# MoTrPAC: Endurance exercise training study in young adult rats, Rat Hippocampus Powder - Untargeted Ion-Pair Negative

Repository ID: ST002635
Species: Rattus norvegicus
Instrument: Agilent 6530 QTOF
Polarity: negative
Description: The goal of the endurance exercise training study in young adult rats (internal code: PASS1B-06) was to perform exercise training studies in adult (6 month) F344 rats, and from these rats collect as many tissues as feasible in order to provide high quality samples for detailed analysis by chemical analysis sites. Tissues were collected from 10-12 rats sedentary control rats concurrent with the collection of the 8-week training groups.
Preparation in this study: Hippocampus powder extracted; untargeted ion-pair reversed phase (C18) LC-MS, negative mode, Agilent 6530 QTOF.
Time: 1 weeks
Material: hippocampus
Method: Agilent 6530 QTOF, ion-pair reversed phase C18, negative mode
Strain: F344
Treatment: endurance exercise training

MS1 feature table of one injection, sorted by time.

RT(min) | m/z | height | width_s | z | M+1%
13.57 | 849.063 | 2.0e3 | 21 | - | -
13.57 | 613.027 | 2.0e3 | 17 | - | -
13.57 | 889.064 | 1.9e3 | 17 | - | -
13.57 | 858.057 | 1.7e3 | 18 | - | -
13.57 | 716.049 | 1.6e3 | 40 | - | -
13.57 | 698.031 | 1.6e3 | 7 | - | -
13.57 | 567.023 | 1.4e3 | 12 | - | -
13.57 | 505.004 | 1.2e3 | 8 | - | -
13.57 | 510.131 | 1.2e3 | 4 | - | -
13.57 | 872.047 | 1.2e3 | 13 | - | -
13.59 | 805.049 | 3.0e3 | 31 | - | -
13.59 | 785.048 | 2.9e3 | 28 | - | -
13.59 | 695.034 | 2.8e3 | 29 | - | -
13.59 | 767.043 | 2.8e3 | 45 | - | -
13.59 | 651.030 | 2.8e3 | 36 | 1 | 46
13.59 | 681.024 | 2.5e3 | 28 | 1 | 66
13.59 | 753.044 | 2.5e3 | 55 | 1 | 63
13.59 | 807.047 | 2.4e3 | 36 | - | -
13.59 | 827.046 | 2.3e3 | 40 | - | -
13.59 | 865.058 | 2.1e3 | 13 | 1 | 72
13.59 | 605.015 | 1.9e3 | 22 | - | -
13.59 | 738.047 | 1.9e3 | 28 | - | -
13.59 | 899.070 | 1.8e3 | 28 | - | -
13.59 | 844.051 | 1.7e3 | 22 | - | -
13.59 | 656.047 | 1.7e3 | 12 | - | -
13.59 | 840.061 | 1.5e3 | 41 | - | -
13.59 | 880.073 | 1.3e3 | 8 | - | -
13.59 | 608.021 | 1.2e3 | 16 | - | -
13.59 | 571.015 | 1.1e3 | 12 | - | -
13.61 | 713.035 | 3.1e3 | 48 | - | -
13.61 | 787.046 | 2.8e3 | 41 | - | -
13.61 | 729.038 | 2.8e3 | 27 | - | -
13.61 | 821.047 | 2.6e3 | 16 | 1 | 78
13.61 | 693.041 | 2.3e3 | 10 | - | -
13.61 | 714.030 | 2.2e3 | 15 | - | -
13.61 | 829.056 | 2.1e3 | 24 | - | -
13.61 | 742.048 | 2.0e3 | 27 | - | -
13.61 | 887.056 | 1.9e3 | 42 | - | -
13.61 | 764.045 | 1.7e3 | 29 | - | -
13.61 | 658.037 | 1.5e3 | 13 | - | -
13.61 | 870.069 | 1.4e3 | 12 | - | -
13.61 | 892.061 | 1.3e3 | 17 | - | -
13.61 | 684.034 | 1.3e3 | 15 | - | -
13.62 | 835.052 | 2.8e3 | 43 | 1 | 64
13.62 | 769.039 | 2.7e3 | 28 | - | -
13.62 | 637.021 | 2.2e3 | 22 | - | -
13.62 | 609.020 | 2.1e3 | 9 | - | -
13.62 | 760.047 | 2.1e3 | 36 | - | -
13.62 | 699.036 | 2.1e3 | 13 | - | -
13.62 | 871.058 | 2.0e3 | 36 | - | -
13.62 | 724.039 | 1.9e3 | 21 | - | -
13.62 | 648.023 | 1.7e3 | 9 | - | -
13.62 | 832.057 | 1.7e3 | 8 | - | -
13.62 | 692.048 | 1.7e3 | 34 | - | -
13.62 | 694.036 | 1.7e3 | 20 | - | -
13.64 | 789.046 | 3.4e3 | 46 | - | -
13.64 | 791.048 | 3.2e3 | 41 | 1 | 56
13.64 | 733.033 | 3.1e3 | 18 | - | -
13.64 | 765.041 | 3.1e3 | 29 | - | -
13.64 | 773.049 | 3.1e3 | 17 | - | -
13.64 | 445.200 | 3.0e3 | 7 | - | -
13.64 | 749.047 | 2.9e3 | 41 | - | -
13.64 | 743.038 | 2.7e3 | 24 | - | -
13.64 | 795.046 | 2.6e3 | 42 | - | -
13.64 | 851.052 | 2.5e3 | 48 | - | -
13.64 | 848.050 | 2.1e3 | 14 | - | -
13.64 | 734.051 | 2.0e3 | 8 | - | -
13.64 | 794.048 | 2.0e3 | 28 | - | -
13.64 | 804.052 | 1.8e3 | 38 | - | -
13.64 | 798.052 | 1.8e3 | 31 | - | -
13.64 | 812.059 | 1.8e3 | 15 | - | -
13.64 | 722.044 | 1.7e3 | 10 | - | -
13.64 | 901.072 | 1.7e3 | 19 | - | -
13.64 | 768.047 | 1.7e3 | 12 | - | -
13.64 | 802.055 | 1.7e3 | 23 | - | -
13.64 | 786.052 | 1.7e3 | 10 | - | -
13.64 | 882.068 | 1.5e3 | 47 | - | -
13.64 | 646.032 | 1.3e3 | 21 | - | -
13.66 | 741.809 | 4.5e3 | 71 | - | -
13.66 | 727.035 | 3.0e3 | 21 | 1 | 60
13.66 | 779.049 | 3.0e3 | 34 | 1 | 60
13.66 | 701.034 | 3.0e3 | 41 | - | -
13.66 | 763.040 | 2.9e3 | 50 | - | -
13.66 | 799.049 | 2.7e3 | 33 | - | -
13.66 | 783.048 | 2.6e3 | 52 | 1 | 74
13.66 | 813.046 | 2.5e3 | 36 | 1 | 61
13.66 | 717.046 | 1.9e3 | 4 | - | -
13.66 | 877.053 | 1.7e3 | 51 | - | -
13.66 | 645.023 | 1.7e3 | 17 | - | -
13.66 | 700.039 | 1.6e3 | 9 | - | -
13.66 | 746.047 | 1.6e3 | 21 | - | -
13.66 | 780.046 | 1.5e3 | 17 | - | -
13.66 | 776.050 | 1.5e3 | 17 | - | -
13.66 | 899.058 | 1.5e3 | 7 | - | -
13.66 | 890.072 | 1.2e3 | 13 | - | -
13.66 | 585.015 | 1.1e3 | 10 | - | -
13.67 | 277.181 | 4.9e3 | 8 | 1 | 21
13.67 | 656.831 | 4.0e3 | 72 | - | -
13.67 | 807.042 | 2.9e3 | 8 | - | -
13.67 | 747.042 | 2.9e3 | 38 | - | -
13.67 | 777.041 | 2.9e3 | 48 | - | -
13.67 | 809.047 | 2.6e3 | 49 | 1 | 73
13.67 | 731.037 | 2.5e3 | 22 | 1 | 72
13.67 | 669.032 | 2.5e3 | 43 | - | -
13.67 | 817.056 | 2.4e3 | 21 | 1 | 69
13.67 | 762.047 | 2.2e3 | 39 | - | -
13.67 | 834.055 | 2.0e3 | 28 | - | -
13.67 | 758.040 | 1.8e3 | 38 | - | -
13.67 | 740.050 | 1.7e3 | 21 | - | -
13.67 | 708.036 | 1.7e3 | 23 | - | -
13.67 | 838.060 | 1.6e3 | 40 | - | -
13.67 | 628.037 | 1.2e3 | 14 | - | -
13.69 | 362.159 | 4.5e3 | 7 | - | -
13.69 | 359.185 | 3.2e3 | 5 | - | -
13.69 | 687.025 | 2.7e3 | 19 | - | -
13.69 | 697.030 | 2.4e3 | 15 | - | -
13.69 | 689.038 | 2.3e3 | 19 | - | -
13.69 | 746.037 | 2.0e3 | 24 | - | -
13.69 | 699.027 | 1.9e3 | 8 | - | -
13.69 | 826.047 | 1.8e3 | 32 | - | -
13.69 | 627.020 | 1.8e3 | 19 | 1 | 64
13.69 | 710.049 | 1.7e3 | 7 | - | -
13.69 | 720.042 | 1.7e3 | 53 | - | -
13.69 | 744.045 | 1.7e3 | 41 | - | -
13.69 | 852.060 | 1.7e3 | 16 | - | -
13.69 | 893.068 | 1.7e3 | 11 | 1 | 87
13.69 | 730.043 | 1.6e3 | 29 | - | -
13.69 | 708.056 | 1.6e3 | 9 | - | -
13.69 | 929.061 | 1.4e3 | 19 | - | -
13.69 | 430.291 | 1.4e3 | 7 | - | -
13.69 | 591.018 | 1.3e3 | 6 | - | -
13.69 | 381.164 | 1.3e3 | 5 | - | -
13.69 | 579.014 | 1.1e3 | 6 | - | -
13.69 | 971.064 | 1.1e3 | 17 | - | -
13.69 | 902.070 | 1.1e3 | 4 | - | -
13.71 | 709.029 | 2.5e3 | 16 | - | -
13.71 | 641.033 | 2.2e3 | 47 | - | -
13.71 | 647.024 | 1.9e3 | 19 | - | -
13.71 | 865.052 | 1.8e3 | 7 | - | -
13.71 | 716.038 | 1.8e3 | 21 | - | -
13.71 | 820.058 | 1.7e3 | 46 | - | -
13.71 | 676.042 | 1.7e3 | 40 | - | -
13.71 | 838.048 | 1.6e3 | 9 | - | -
13.71 | 842.052 | 1.5e3 | 32 | - | -
13.71 | 901.054 | 1.4e3 | 22 | - | -
13.71 | 444.161 | 1.4e3 | 6 | - | -
13.71 | 886.058 | 1.4e3 | 44 | - | -
13.71 | 912.062 | 1.2e3 | 9 | - | -
13.71 | 900.077 | 1.2e3 | 26 | - | -
13.71 | 112.986 | 1.2e3 | 12 | - | -
13.72 | 759.040 | 3.0e3 | 44 | - | -
13.72 | 751.040 | 2.8e3 | 35 | - | -
13.72 | 675.027 | 2.1e3 | 15 | - | -
13.72 | 881.067 | 2.0e3 | 13 | - | -
13.72 | 766.052 | 1.9e3 | 35 | - | -
13.72 | 703.030 | 1.9e3 | 10 | - | -
13.72 | 790.052 | 1.8e3 | 40 | - | -
13.72 | 712.036 | 1.8e3 | 9 | - | -
13.72 | 649.017 | 1.8e3 | 19 | - | -
13.72 | 800.049 | 1.8e3 | 23 | - | -
13.72 | 863.050 | 1.7e3 | 6 | - | -
13.72 | 696.041 | 1.7e3 | 6 | - | -
13.72 | 860.059 | 1.5e3 | 11 | - | -
13.72 | 906.062 | 1.4e3 | 13 | - | -
13.72 | 842.064 | 1.4e3 | 14 | - | -
13.72 | 686.042 | 1.3e3 | 5 | - | -
13.72 | 908.066 | 1.3e3 | 23 | - | -
13.72 | 891.051 | 1.1e3 | 6 | - | -
13.74 | 719.035 | 2.6e3 | 10 | - | -
13.74 | 761.036 | 2.5e3 | 15 | - | -
13.74 | 774.048 | 2.4e3 | 30 | - | -
13.74 | 734.044 | 2.2e3 | 15 | - | -
13.74 | 778.051 | 1.9e3 | 17 | - | -
13.74 | 772.053 | 1.8e3 | 39 | - | -
13.74 | 828.067 | 1.8e3 | 7 | - | -
13.74 | 629.021 | 1.5e3 | 6 | - | -
13.74 | 854.055 | 1.5e3 | 49 | - | -
13.74 | 846.065 | 1.5e3 | 27 | - | -
13.74 | 844.068 | 1.4e3 | 10 | - | -
13.74 | 399.323 | 1.2e3 | 21 | - | -
13.74 | 931.067 | 1.2e3 | 21 | 1 | 83
13.74 | 634.027 | 1.1e3 | 12 | - | -
13.76 | 141.017 | 4.6e3 | 8 | - | -
13.76 | 571.853 | 3.5e3 | 61 | - | -
13.76 | 757.525 | 3.2e3 | 5 | - | -
13.76 | 808.052 | 2.1e3 | 25 | - | -
13.76 | 824.056 | 1.8e3 | 24 | - | -
13.76 | 688.046 | 1.7e3 | 37 | - | -
13.76 | 768.058 | 1.6e3 | 22 | - | -
13.76 | 659.023 | 1.5e3 | 12 | - | -
13.76 | 898.070 | 1.4e3 | 25 | - | -
13.76 | 880.062 | 1.3e3 | 16 | - | -
13.76 | 916.062 | 1.3e3 | 23 | - | -
13.76 | 613.027 | 1.2e3 | 10 | - | -
13.76 | 910.079 | 1.2e3 | 6 | - | -
13.76 | 1033.991 | 1.1e3 | 19 | - | -
13.77 | 838.543 | 4.6e3 | 7 | 1 | 62
13.77 | 525.343 | 3.5e3 | 5 | 1 | 35
13.77 | 868.064 | 2.9e3 | 60 | - | -
13.77 | 796.496 | 2.7e3 | 7 | - | -
